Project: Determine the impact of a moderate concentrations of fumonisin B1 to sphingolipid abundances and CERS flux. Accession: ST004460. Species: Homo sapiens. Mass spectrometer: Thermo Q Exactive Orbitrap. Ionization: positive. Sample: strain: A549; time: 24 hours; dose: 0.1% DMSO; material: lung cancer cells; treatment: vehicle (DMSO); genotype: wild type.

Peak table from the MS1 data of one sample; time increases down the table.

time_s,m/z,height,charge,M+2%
458,473.341,5.3e5,1,-
458,672.527,2.6e5,1,-
458,425.288,1.8e5,1,-
461,439.379,1.8e5,1,-
461,269.248,6.8e5,1,-
461,456.405,3.5e5,1,-
461,325.159,2.3e5,1,-
462,502.317,1.2e6,1,4
462,485.291,4.2e5,1,-
462,394.353,2.7e5,1,-
462,620.383,4.9e5,1,-
462,602.372,3.0e5,1,-
463,378.207,6.0e5,1,-
463,628.501,3.1e5,1,-
463,642.365,2.7e5,1,-
463,507.273,4.8e5,1,-
464,545.362,1.4e6,1,5
464,480.346,2.3e5,1,-
464,383.162,1.6e5,1,-
465,301.212,1.9e6,1,2
465,510.357,4.7e5,1,-
465,567.344,4.2e5,1,-
465,553.344,4.2e5,-,-
465,504.343,4.0e5,1,-
465,532.339,3.9e5,1,-
465,557.452,3.9e5,1,-
465,514.382,3.8e5,-,-
465,536.364,3.3e5,-,-
465,502.327,2.1e5,1,-
465,461.361,1.6e5,1,-
465,482.361,3.5e5,1,16
466,477.392,3.9e5,1,-
467,330.337,2.3e5,1,-
467,530.325,1.5e5,1,-
468,584.474,4.1e5,1,-
469,350.327,2.6e5,1,-
469,517.305,2.1e5,1,-
469,333.300,1.9e5,1,-
469,495.322,7.7e5,1,3
470,438.299,7.0e5,1,6
470,514.356,3.2e5,1,-
470,472.335,1.9e5,-,-
470,532.367,1.2e6,1,4
470,554.348,3.7e5,1,-
471,346.217,3.8e5,1,-
472,271.206,9.7e5,1,-
472,540.448,5.2e5,1,4
472,351.326,2.2e5,1,-
473,255.232,3.7e5,1,-
473,272.259,3.6e5,1,-
475,554.177,6.2e5,1,22
475,371.102,1.6e5,1,15
476,335.222,3.0e5,1,-
476,289.274,1.9e5,1,-
477,358.278,4.3e5,1,5
477,305.248,1.8e5,1,-
477,285.243,2.0e5,1,-
478,353.342,1.4e6,1,3
478,370.368,6.8e5,1,-
478,496.422,6.1e5,1,4
480,297.279,5.8e5,-,-
480,313.274,3.6e5,-,-
481,524.373,1.6e6,1,4
481,637.308,1.5e6,1,-
481,430.390,7.4e5,1,3
481,654.335,5.7e5,1,6
481,730.571,5.5e5,1,-
481,546.355,4.2e5,1,-
481,515.389,3.7e5,-,-
481,464.315,3.5e5,1,8
481,428.375,2.4e5,1,-
481,312.363,1.8e5,1,-
481,533.420,1.8e5,1,-
481,659.290,1.6e5,-,-
483,684.398,2.8e5,-,-
483,435.369,2.4e5,1,-
483,452.396,7.2e5,1,-
485,686.544,8.0e5,1,6
485,421.369,2.5e5,-,-
487,427.391,3.1e5,1,-
487,449.373,1.6e5,1,-
489,486.321,3.6e5,1,-
489,642.516,8.6e5,1,9
490,391.342,3.4e5,1,-
490,413.324,2.7e5,1,-
490,920.690,2.1e5,1,-
490,408.369,7.1e5,1,-
490,562.328,6.8e5,1,-
490,487.280,5.6e5,1,-
490,405.373,3.4e5,1,-
490,440.410,3.1e5,1,-
490,631.331,2.0e5,1,-
491,354.337,6.9e5,1,-
491,376.319,6.9e5,1,-
491,336.326,4.6e5,1,-
491,604.312,4.5e5,1,30
491,445.366,1.9e5,1,-
491,506.361,2.3e5,1,-
492,423.384,4.7e5,1,-
493,490.460,2.7e5,1,-
